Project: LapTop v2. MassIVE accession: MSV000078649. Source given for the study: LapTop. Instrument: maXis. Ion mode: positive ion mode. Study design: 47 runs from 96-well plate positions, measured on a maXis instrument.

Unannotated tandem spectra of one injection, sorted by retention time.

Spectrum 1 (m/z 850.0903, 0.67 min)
Minor [0-15%]: [142.9708 / 161.0346 / 164.9188 / 167.0863 / 174.0358 / 185.9519 / 236.9827 / 261.0348 / 274.1006 / 311.2456 / 319.9324 / 320.9291 / 339.9266 / 348.0591 / 353.1342 / 359.9508 / 360.9403 / 403.1217 / 444.8464 / 458.4927 / 461.9909 / 468.8761 / 472.9402 / 509.0014 / 513.1418 / 525.3857 / 543.9683 / 592.0128 / 655.9581 / 658.9614 / 687.9000 / 788.5555 / 801.4122]
Intermediate [15-50%]: [248.9170 / 809.0021]
Dominant [50-100%]: [807.9989]

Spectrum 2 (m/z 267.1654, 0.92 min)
Intermediate [15-50%]: [111.0425 / 118.0417 / 145.0662 / 169.0999 / 179.0347 / 184.0990 / 184.9878 / 185.1355 / 192.0758 / 194.1068 / 205.1222 / 207.1099 / 207.1636 / 207.9710 / 215.0366 / 239.1058 / 243.0208 / 253.0897]
Dominant [50-100%]: [67.8913 / 98.9775 / 102.9375 / 105.0751 / 128.0454 / 135.1023 / 139.0439 / 143.0327 / 150.0689 / 178.0887 / 179.1279 / 180.1086 / 194.9750 / 204.0073 / 217.0183 / 233.1563 / 249.1438 / 265.1430]

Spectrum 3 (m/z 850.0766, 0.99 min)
Minor [0-15%]: [113.1204 / 179.0426 / 232.9103 / 251.1287 / 273.1004 / 280.1318 / 298.9086 / 325.1069 / 343.9234 / 347.0653 / 365.1402 / 369.1198 / 385.1126 / 411.0577 / 444.8965 / 461.8966 / 487.0746 / 513.0289 / 520.1521 / 527.1143 / 528.4301 / 540.1882 / 570.5248 / 580.9313 / 599.4629 / 602.2512 / 618.4486 / 632.0232 / 652.0875 / 668.5518 / 675.9857 / 772.0681 / 795.1246]
Intermediate [15-50%]: [808.1049 / 809.0027]
Dominant [50-100%]: [807.9933]

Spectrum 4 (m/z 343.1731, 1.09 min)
Minor [0-15%]: [50.9639 / 63.8964 / 105.0357 / 106.0333 / 107.0720 / 121.8947 / 123.9296 / 153.0557 / 157.0819 / 167.0709 / 181.1082 / 183.0624 / 184.1019 / 193.0527 / 195.0111 / 198.0806 / 199.0838 / 204.0669 / 207.0789 / 231.0374 / 235.9338 / 246.1370 / 255.0200 / 263.0951 / 287.1011 / 307.0534 / 315.0320 / 323.3168 / 326.0544 / 327.3340 / 331.2095 / 341.2735 / 343.1754]
Intermediate [15-50%]: [163.0770 / 181.0867]
Dominant [50-100%]: [183.0977]

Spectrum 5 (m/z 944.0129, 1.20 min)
Intermediate [15-50%]: [199.0896 / 440.0198 / 541.0120 / 605.2032 / 718.0524 / 733.1528 / 745.2637 / 784.1786 / 831.0000]
Dominant [50-100%]: [239.1214 / 309.1305 / 314.1434 / 337.1278 / 369.1148 / 417.0267 / 420.8446 / 469.0837 / 628.9041 / 650.0283 / 659.2937 / 676.3549 / 692.3044 / 698.5975 / 735.4431 / 741.4847 / 748.5681 / 769.6453 / 793.4443 / 815.9349 / 837.3868 / 912.2801 / 914.7150 / 916.4540 / 931.0381 / 939.2234 / 941.2296]

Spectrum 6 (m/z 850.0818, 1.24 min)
Minor [0-15%]: [137.0579 / 153.9944 / 155.0327 / 155.9874 / 198.8762 / 221.0799 / 240.0015 / 254.0048 / 304.0709 / 317.9330 / 319.9283 / 324.1505 / 368.9656 / 388.9743 / 415.0349 / 429.0552 / 431.9531 / 442.9276 / 448.9157 / 460.9828 / 543.9625 / 574.9941 / 650.8850 / 655.9785 / 675.9718 / 693.9583 / 713.2375 / 807.6338 / 808.1877 / 808.9949]
Intermediate [15-50%]: [273.9886 / 396.1031 / 471.0106 / 523.9692 / 635.9516]
Dominant [50-100%]: [807.9930]

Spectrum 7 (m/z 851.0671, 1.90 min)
Minor [0-15%]: [183.1022 / 195.0557 / 267.1038 / 286.1216 / 310.0332 / 326.7409 / 332.8331 / 343.1426 / 344.0162 / 437.1837 / 480.3706 / 485.2601 / 499.0328 / 501.1229 / 512.8361 / 525.0900 / 561.0512 / 567.0351 / 577.0803 / 587.5462 / 587.8499 / 653.9637 / 657.4722 / 675.9930 / 694.9861 / 744.0266 / 748.0243 / 752.2672 / 780.3799 / 803.0464 / 807.6006 / 807.7224 / 808.1006]
Intermediate [15-50%]: [370.1204 / 851.0751]
Dominant [50-100%]: [807.9980]

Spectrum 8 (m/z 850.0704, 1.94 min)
Minor [0-15%]: [181.0788 / 183.0940 / 199.0951 / 341.9499 / 383.0825 / 409.0406 / 415.1606 / 466.1035 / 483.3387 / 512.6016 / 528.5952 / 530.0729 / 566.8785 / 570.6061 / 579.6385 / 582.8795 / 601.5394 / 624.0104 / 645.2456 / 647.2779 / 648.2040 / 653.0583 / 654.0803 / 668.1925 / 675.9823 / 688.8342 / 691.0489 / 695.1324 / 696.6695 / 792.9175 / 807.3889 / 809.9887 / 826.9631]
Intermediate [15-50%]: [809.0031 / 809.0814]
Dominant [50-100%]: [807.9996]

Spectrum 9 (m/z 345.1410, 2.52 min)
Minor [0-15%]: [91.0549 / 95.0466 / 97.0657 / 111.0111 / 125.0812 / 126.0661 / 138.0421 / 142.0592 / 143.0659 / 147.0441 / 148.0223 / 152.0903 / 155.0351 / 156.9752 / 162.0228 / 163.0445 / 165.0439 / 165.0899 / 199.0641 / 200.0502 / 208.1264 / 209.0944 / 212.0869 / 237.0072]
Intermediate [15-50%]: [105.0322 / 110.0358 / 111.0423 / 123.0452 / 125.0584 / 127.0383 / 139.0402 / 154.0629 / 177.0191 / 181.0488 / 185.0801]
Dominant [50-100%]: [153.0536]

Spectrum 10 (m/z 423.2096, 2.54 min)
Minor [0-15%]: [110.9859 / 116.0580 / 121.0596 / 150.0664 / 157.0970 / 165.0518 / 166.0611 / 167.0349 / 169.0404 / 201.0696 / 205.0942 / 206.0929 / 207.0671 / 209.0771 / 213.0828 / 224.1209 / 225.0761 / 225.1611 / 226.1205 / 227.1288 / 231.0416 / 237.1051 / 251.1257 / 289.1161 / 290.0095 / 384.0637 / 421.2686]
Intermediate [15-50%]: [111.0425 / 121.0299 / 123.0434 / 139.0375 / 147.0432 / 161.0568 / 224.0965 / 225.1075]
Dominant [50-100%]: [223.0934]

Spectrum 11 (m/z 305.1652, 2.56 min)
Minor [0-15%]: [49.9623 / 82.9530 / 102.0477 / 102.9274 / 113.9107 / 116.0580 / 121.0311 / 123.0404 / 125.0434 / 134.0412 / 138.0672 / 141.0671 / 143.1016 / 152.0624 / 165.0669 / 165.0925 / 169.0654 / 170.0633 / 171.0744 / 183.0736 / 185.1798 / 194.0736 / 197.0621 / 198.1029 / 201.0837 / 216.1345 / 225.0865 / 227.0270 / 227.7467 / 241.0871 / 267.0287]
Intermediate [15-50%]: [94.0431 / 153.0710 / 181.0645]
Dominant [50-100%]: [122.0361 / 137.0599]

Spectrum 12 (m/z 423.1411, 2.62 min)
Minor [0-15%]: [56.9327 / 95.0931 / 97.0304 / 99.0091 / 111.0416 / 121.0311 / 133.0666 / 138.0350 / 138.9255 / 139.0110 / 140.0421 / 146.0594 / 153.0542 / 162.0628 / 163.0361 / 165.0537 / 169.0522 / 171.0475 / 177.0620 / 179.0024 / 180.1139 / 203.0766 / 205.0708 / 207.0233 / 221.0768 / 225.1111 / 226.1169 / 237.1020 / 291.0844 / 303.0867]
Intermediate [15-50%]: [119.0489 / 161.0602 / 207.0638]
Dominant [50-100%]: [123.0445 / 139.0395 / 147.0433]

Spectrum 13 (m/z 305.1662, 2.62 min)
Minor [0-15%]: [50.0720 / 92.8895 / 115.0767 / 119.9810 / 121.8902 / 121.9912 / 122.0835 / 123.0408 / 133.0208 / 138.0636 / 141.0725 / 141.1481 / 152.0621 / 153.0697 / 157.0995 / 165.0680 / 167.0683 / 169.0615 / 170.0684 / 184.0449 / 195.0745 / 197.0631 / 198.0636 / 201.0526 / 206.1087 / 210.0679 / 213.0926 / 214.1160 / 227.0725 / 233.2351 / 240.9759 / 242.0875]
Intermediate [15-50%]: [94.0413 / 122.0363 / 181.0639]
Dominant [50-100%]: [137.0589]

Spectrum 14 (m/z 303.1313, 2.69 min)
Minor [0-15%]: [95.0441 / 107.0484 / 123.0397 / 138.0622 / 141.0704 / 151.0550 / 152.0602 / 153.0699 / 154.0722 / 155.0920 / 157.0679 / 165.0730 / 168.0564 / 169.0644 / 170.0728 / 181.0670 / 182.0710 / 183.0777 / 184.0476 / 185.0700 / 193.0717 / 197.0598 / 198.0688 / 206.9474 / 209.0573 / 210.0637 / 211.0766 / 213.0862 / 225.0528 / 226.0679 / 240.0784 / 241.0886 / 255.0961]
Intermediate [15-50%]: [94.0419 / 122.0361]
Dominant [50-100%]: [137.0596]

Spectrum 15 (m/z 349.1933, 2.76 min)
Minor [0-15%]: [56.9913 / 90.0406 / 95.0118 / 111.0454 / 123.0428 / 126.0627 / 127.0389 / 133.8386 / 134.1056 / 137.0230 / 140.0454 / 147.0422 / 147.0826 / 150.0665 / 153.8193 / 155.0343 / 155.0660 / 157.0322 / 167.0714 / 181.0947 / 185.0527 / 186.0861 / 204.0442 / 205.1193 / 243.0580 / 251.1018 / 264.0798 / 269.0864]
Intermediate [15-50%]: [110.0357 / 139.0383 / 170.0584]
Dominant [50-100%]: [125.0599 / 153.0539 / 154.0620 / 185.0802]

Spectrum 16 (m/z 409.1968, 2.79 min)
Intermediate [15-50%]: [97.0266 / 115.0853 / 124.0374 / 137.0603 / 147.0610 / 149.0961 / 155.0203 / 167.0812 / 177.0156 / 183.0777 / 201.1233 / 205.0938 / 210.0792 / 211.0238 / 211.1035 / 217.0066 / 220.1111 / 221.0814 / 222.0508 / 223.1017 / 224.1597 / 229.0847 / 234.0834 / 241.1397 / 248.0689 / 252.1384 / 253.2131 / 259.0077 / 267.1295 / 278.1585 / 286.0777 / 301.1010 / 305.0739 / 369.2139 / 391.2015]
Dominant [50-100%]: [209.0784]

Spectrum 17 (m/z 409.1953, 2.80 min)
Intermediate [15-50%]: [110.0536 / 121.0640 / 128.9629 / 140.0305 / 151.0816 / 177.0526 / 180.0766 / 180.9958 / 181.0489 / 184.0723 / 197.0585 / 209.1519 / 212.1044 / 214.0958 / 225.0001 / 235.0885 / 259.1299 / 263.0887 / 273.1006 / 293.1438 / 302.0526 / 328.1224 / 368.7097 / 407.2342]
Dominant [50-100%]: [191.0685 / 199.0758 / 201.0584 / 203.0541 / 209.0774 / 210.0714 / 223.0931 / 225.1125 / 239.1182 / 241.1398 / 251.1289 / 391.2014]

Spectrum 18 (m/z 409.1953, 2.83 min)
Intermediate [15-50%]: [97.0618 / 106.0313 / 121.0705 / 122.0638 / 123.0787 / 125.0478 / 135.0099 / 136.0679 / 151.1427 / 153.0606 / 159.0046 / 160.0620 / 162.0709 / 171.1074 / 177.9985 / 181.0493 / 187.0817 / 191.1234 / 219.0709 / 221.1301 / 235.1251 / 239.0843 / 240.0775 / 251.0217 / 261.0894 / 285.0897 / 287.0808 / 291.1689 / 307.1300 / 323.1202 / 331.1878 / 339.2193 / 361.0178 / 391.2159 / 406.3944]
Dominant [50-100%]: [209.0832]

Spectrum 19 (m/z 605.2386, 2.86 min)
Intermediate [15-50%]: [62.0109 / 107.0452 / 152.0854 / 188.1576 / 192.0400 / 205.0482 / 207.0692 / 213.0495 / 243.1417 / 248.0125 / 264.0960 / 267.0848 / 273.7517 / 279.1310 / 281.1314 / 283.1067 / 290.0874 / 295.1150 / 319.1574 / 343.1739 / 345.1651 / 351.1382 / 353.1470 / 355.1719 / 379.1149 / 383.0862 / 386.0774 / 387.0967 / 388.2412 / 397.1060 / 398.1463 / 403.0100]
Dominant [50-100%]: [181.0456 / 249.1122 / 265.1429 / 323.1454]

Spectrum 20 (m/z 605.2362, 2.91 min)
Intermediate [15-50%]: [125.0634 / 139.0781 / 140.0438 / 161.0641 / 171.9877 / 193.1189 / 195.0638 / 200.1429 / 244.0852 / 245.1302 / 247.1287 / 287.1414 / 296.1714 / 298.0704 / 324.1182 / 325.1535 / 325.1967 / 326.7477 / 327.6794 / 339.1497 / 343.2416 / 347.1506 / 353.1287 / 356.2050 / 461.1833]
Dominant [50-100%]: [175.0749 / 181.0484 / 205.0464 / 219.0943 / 258.0106 / 265.1430 / 307.1499 / 321.1370 / 378.1595 / 397.1345 / 443.1592]

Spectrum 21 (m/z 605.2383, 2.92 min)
Intermediate [15-50%]: [95.0486 / 99.9652 / 109.0233 / 110.0348 / 121.1012 / 147.0417 / 151.0423 / 160.1234 / 176.9997 / 191.0273 / 193.0362 / 193.0788 / 221.0829 / 222.1131 / 269.1251 / 287.9138 / 300.7960 / 305.0635 / 308.1486 / 321.1323 / 323.1452 / 327.1578 / 343.2065 / 367.2126 / 412.0505 / 443.1914 / 445.1822 / 445.2355 / 447.1732]
Dominant [50-100%]: [167.0694 / 181.0505 / 187.1117 / 219.1004 / 249.1120 / 250.1163 / 265.1408]

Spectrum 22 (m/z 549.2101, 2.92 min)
Intermediate [15-50%]: [120.0792 / 142.0474 / 167.0672 / 190.0589 / 201.1459 / 217.0887 / 224.1508 / 245.0775 / 249.0973 / 253.1404 / 292.0553 / 295.1595 / 309.1182 / 325.1594 / 336.0733 / 346.1031 / 362.1750 / 365.1446 / 365.1900 / 367.1849 / 398.6823 / 417.1809 / 419.2183 / 547.2462]
Dominant [50-100%]: [189.0514 / 267.1231 / 267.1562 / 281.1376 / 283.1113 / 283.1481 / 291.1208 / 293.1023 / 321.1353 / 335.1043 / 352.1107 / 387.1415]

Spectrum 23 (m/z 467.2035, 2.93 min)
Minor [0-15%]: [61.0019 / 112.9873 / 123.0567 / 137.0184 / 137.0556 / 140.0400 / 143.0565 / 151.0425 / 153.0548 / 155.0797 / 166.0803 / 175.0447 / 183.0671 / 184.0964 / 189.0890 / 200.2134 / 219.1033 / 223.0862 / 237.1182 / 253.1625 / 256.1162 / 277.1115 / 279.1171 / 280.1230 / 282.1371 / 284.1170 / 287.1259 / 297.1478 / 308.9241 / 335.9457 / 449.1820]
Intermediate [15-50%]: [265.1439 / 283.1160 / 284.1576]
Dominant [50-100%]: [281.1336 / 283.1527]

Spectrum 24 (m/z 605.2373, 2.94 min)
Intermediate [15-50%]: [135.0793 / 138.0655 / 147.0851 / 151.0709 / 152.9967 / 155.1194 / 171.0424 / 172.1260 / 237.0103 / 253.0802 / 264.0227 / 266.1457 / 289.1095 / 307.1407 / 308.1381 / 321.1277 / 325.1654 / 341.2368 / 347.1953 / 351.1427 / 355.2038 / 399.1311 / 433.2340 / 577.1420 / 602.2615]
Dominant [50-100%]: [137.0569 / 179.0348 / 187.1035 / 239.0936 / 267.1523 / 323.1470 / 340.1797 / 370.1163 / 397.1237 / 421.2647 / 444.1673]

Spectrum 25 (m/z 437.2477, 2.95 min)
Minor [0-15%]: [126.1108 / 268.1258]
Intermediate [15-50%]: [123.0390 / 134.0573 / 135.0498 / 136.0680 / 139.0744 / 142.0877 / 154.0883 / 167.0695 / 173.0561 / 175.0710 / 177.0130 / 181.0490 / 205.0254 / 208.0491 / 209.0821 / 209.9868 / 215.0717 / 225.1045 / 226.9791 / 251.0864 / 253.1039 / 258.1481 / 259.0627 / 261.0992 / 273.1302 / 293.1574 / 294.3196 / 333.1196 / 335.0860 / 354.1964 / 363.0725 / 369.1414 / 435.2222]
Dominant [50-100%]: [251.1286]

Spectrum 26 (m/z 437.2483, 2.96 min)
Intermediate [15-50%]: [105.0667 / 107.0486 / 109.9577 / 126.0609 / 133.0737 / 136.9440 / 140.0518 / 144.9872 / 147.0469 / 147.1163 / 148.0733 / 150.0861 / 152.0528 / 153.0558 / 154.0513 / 161.0996 / 175.0185 / 175.0737 / 210.0820 / 222.1161 / 223.1012 / 227.0602 / 254.2966 / 255.1599 / 263.0889 / 283.1491 / 319.1151 / 325.1898 / 341.0619 / 371.0697 / 381.1623 / 412.0588]
Dominant [50-100%]: [151.0353 / 181.0538 / 251.1250 / 253.1408]

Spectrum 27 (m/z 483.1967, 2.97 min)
Intermediate [15-50%]: [109.0649 / 122.0347 / 147.0432 / 149.0670 / 153.0558 / 162.0678 / 163.0726 / 181.0490 / 181.8484 / 183.0812 / 194.0741 / 210.0727 / 221.0545 / 228.0818 / 240.0756 / 251.1178 / 262.1271 / 265.1369 / 267.1559 / 271.0703 / 272.0994 / 279.1612 / 281.1006 / 281.1412 / 283.1532 / 285.1095 / 295.1533 / 297.1113 / 297.1683 / 321.2001 / 339.1207 / 467.1906 / 467.2722]
Dominant [50-100%]: [137.0586 / 265.0880 / 481.2602]

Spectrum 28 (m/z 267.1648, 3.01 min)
Intermediate [15-50%]: [103.0527 / 105.0695 / 117.0683 / 127.0539 / 130.0807 / 131.0507 / 140.0659 / 141.0700 / 142.0753 / 143.0486 / 143.0803 / 145.0644 / 147.0446 / 155.0607 / 156.0585 / 158.0740 / 159.0788 / 160.0504 / 170.0754 / 171.0454 / 171.0823 / 172.0519 / 175.0735 / 187.0740 / 189.0559 / 189.0898 / 204.0781 / 218.0985 / 249.1104 / 250.1059]
Dominant [50-100%]: [115.0547 / 116.0605 / 128.0618 / 129.0691 / 144.0556 / 157.0634]

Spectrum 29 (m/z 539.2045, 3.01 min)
Intermediate [15-50%]: [129.0714 / 137.0623 / 138.1006 / 153.0497 / 161.0582 / 167.0688 / 175.0353 / 177.0553 / 189.1012 / 193.0873 / 199.0755 / 205.0847 / 219.1357 / 231.0255 / 241.0348 / 251.1237 / 265.1049 / 267.1140 / 272.1028 / 282.1527 / 283.1518 / 291.1453 / 293.1058 / 295.1523 / 296.1534 / 297.1632 / 309.1277 / 323.1411 / 324.1471 / 523.2791]
Dominant [50-100%]: [151.0419 / 181.0503 / 267.1595 / 281.1368 / 293.1334 / 295.1082]

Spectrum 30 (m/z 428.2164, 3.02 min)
Minor [0-15%]: [103.0567 / 106.0661 / 115.0534 / 117.0500 / 132.0891 / 133.0691 / 143.0470 / 150.0623 / 161.0650 / 166.0614 / 171.1024 / 175.0737 / 179.1785 / 184.1051 / 185.0717 / 197.0548 / 199.0362 / 201.0920 / 203.0695 / 214.1570 / 225.1049 / 232.1828 / 245.1428 / 252.1321 / 256.1296 / 268.1552 / 271.1063 / 272.1321 / 321.1003 / 347.1768 / 353.1979 / 410.1977]
Intermediate [15-50%]: [104.1062 / 124.9995 / 267.1574]
Dominant [50-100%]: [184.0729]

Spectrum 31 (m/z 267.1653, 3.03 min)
Minor [0-15%]: [117.0728 / 156.0904 / 190.0574 / 219.1074]
Intermediate [15-50%]: [103.0531 / 105.0696 / 107.0460 / 116.0630 / 129.0702 / 130.0740 / 131.0485 / 131.0865 / 142.0788 / 143.0475 / 143.0880 / 144.0572 / 145.0651 / 153.0644 / 157.0637 / 159.0826 / 161.0585 / 169.0643 / 170.0748 / 171.0448 / 173.0595 / 187.0763 / 188.0471 / 189.0541 / 199.0737 / 200.0783 / 203.0727 / 204.0803 / 249.1107]
Dominant [50-100%]: [115.0551 / 128.0623 / 141.0703]

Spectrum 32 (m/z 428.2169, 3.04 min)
Minor [0-15%]: [96.0516 / 103.0548 / 105.1120 / 109.0316 / 117.0728 / 123.0723 / 137.0416 / 138.9642 / 142.0773 / 144.0896 / 145.0647 / 151.0425 / 160.0519 / 162.0608 / 163.0350 / 169.0722 / 171.0397 / 173.0629 / 181.0480 / 190.0637 / 201.0925 / 213.1279 / 218.0947 / 219.0944 / 245.1369 / 258.1129 / 266.0721 / 269.1027 / 411.2046]
Intermediate [15-50%]: [104.1095 / 125.0009 / 177.0543 / 233.1115 / 267.1559 / 410.1875]
Dominant [50-100%]: [184.0729]

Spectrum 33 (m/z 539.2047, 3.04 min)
Minor [0-15%]: [226.1035 / 287.0640 / 329.0921 / 483.3078]
Intermediate [15-50%]: [86.0034 / 137.0583 / 156.0818 / 163.0738 / 167.0698 / 168.0765 / 175.0342 / 182.0533 / 189.0904 / 193.0839 / 237.0439 / 253.1418 / 265.1009 / 266.1437 / 267.1567 / 279.1184 / 281.1382 / 282.1406 / 283.1506 / 289.2007 / 291.1241 / 293.1409 / 295.1489 / 297.1043 / 297.1320 / 297.1623 / 307.1122 / 307.1507 / 309.1360]
Dominant [50-100%]: [151.0401 / 181.0499 / 295.1090]

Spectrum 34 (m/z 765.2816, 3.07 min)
Intermediate [15-50%]: [105.0872 / 130.0899 / 147.0808 / 167.0744 / 173.0114 / 179.0692 / 181.0497 / 181.0791 / 189.0902 / 203.0351 / 205.0466 / 211.1524 / 213.0474 / 220.0953 / 248.1313 / 250.1109 / 259.0890 / 265.1393 / 280.1350 / 285.1297 / 294.1521 / 297.1125 / 305.1013 / 338.1577 / 354.0051 / 450.2013 / 521.1919 / 531.1934 / 539.1755 / 575.2020 / 605.2044 / 708.4545]
Dominant [50-100%]: [219.1035 / 249.1081 / 603.2008 / 604.2173]

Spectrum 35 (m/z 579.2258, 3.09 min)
Minor [0-15%]: [117.0716 / 123.0416 / 145.0628 / 159.0815 / 168.0736 / 173.1004 / 189.0902 / 201.0592 / 205.0867 / 206.0929 / 221.1211 / 233.0787 / 235.0542 / 235.0937 / 279.1100 / 281.1327 / 295.1147 / 307.1024 / 308.0999 / 321.1517 / 322.1020 / 323.1448 / 337.1223 / 337.1548 / 353.1646 / 369.1256 / 418.1550 / 419.1689 / 575.2020 / 577.1497]
Intermediate [15-50%]: [173.0593 / 181.0487 / 249.1119 / 387.1398 / 417.1539]
Dominant [50-100%]: [167.0703]

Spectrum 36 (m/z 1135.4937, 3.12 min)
Minor [0-15%]: [181.0488 / 189.0888 / 220.1056 / 233.1154 / 237.1121 / 250.1155 / 251.1246 / 267.1228 / 268.1273 / 269.1252 / 343.1071 / 549.1567 / 591.1647]
Intermediate [15-50%]: [219.1012]
Dominant [50-100%]: [249.1123]

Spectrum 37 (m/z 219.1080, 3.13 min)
Minor [0-15%]: [61.0516 / 79.9736 / 120.1184 / 141.0686 / 142.0478]
Intermediate [15-50%]: [95.9658 / 103.0539 / 108.0599 / 112.8942 / 116.0613 / 117.0677 / 127.0561 / 129.1007 / 132.0554 / 143.0485 / 144.0581 / 147.9691 / 151.0767 / 155.0623 / 157.0672 / 158.0711 / 159.0457 / 159.0802 / 160.0543 / 169.0725 / 170.0688 / 171.0464 / 175.0699 / 186.0669 / 201.0887]
Dominant [50-100%]: [115.0545 / 128.0623 / 129.0682 / 131.0482 / 145.0634 / 174.0663]

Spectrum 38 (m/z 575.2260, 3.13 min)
Intermediate [15-50%]: [65.0509 / 111.0781 / 113.9256 / 123.0500 / 127.0864 / 140.0352 / 145.0638 / 154.0660 / 160.0570 / 165.0644 / 168.0775 / 173.0673 / 179.0708 / 181.0492 / 186.1201 / 189.0961 / 219.1028 / 233.0956 / 235.0896 / 239.1489 / 265.1312 / 289.1335 / 292.1266 / 293.1382 / 309.1285 / 323.1414 / 334.0384 / 343.0833 / 349.0912 / 367.1763 / 387.1396 / 417.1534 / 443.1913 / 547.1426 / 573.4787]
Dominant [50-100%]: [167.0700]

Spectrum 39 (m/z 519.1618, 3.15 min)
Intermediate [15-50%]: [121.0224 / 126.1109 / 151.0426 / 174.0663 / 175.0735 / 177.0475 / 181.0482 / 189.1301 / 198.0527 / 206.0233 / 207.1106 / 217.0745 / 229.0617 / 240.0940 / 265.0071 / 265.1031 / 265.1464 / 268.1486 / 277.0996 / 277.1439 / 281.1342 / 282.0874 / 291.1331 / 295.1620 / 323.1401 / 359.1782 / 361.1540 / 402.1084 / 440.2491 / 483.5267 / 517.2277]
Dominant [50-100%]: [189.0930 / 199.0630 / 219.1015 / 267.1519 / 279.1162]

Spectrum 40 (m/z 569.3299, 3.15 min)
Intermediate [15-50%]: [52.9685 / 53.0838 / 102.0417 / 110.0682 / 151.0375 / 168.0698 / 179.0758 / 189.0919 / 190.0610 / 205.0509 / 219.1021 / 225.0688 / 228.0290 / 233.0799 / 250.1142 / 251.1272 / 267.1575 / 268.0665 / 271.1077 / 305.1330 / 311.1460 / 321.1337 / 321.1596 / 322.1439 / 324.1500 / 325.1662 / 325.2006 / 335.0206 / 339.1747 / 417.2418 / 517.1365 / 566.4052 / 567.2770]
Dominant [50-100%]: [181.0509 / 249.1111 / 323.1441]
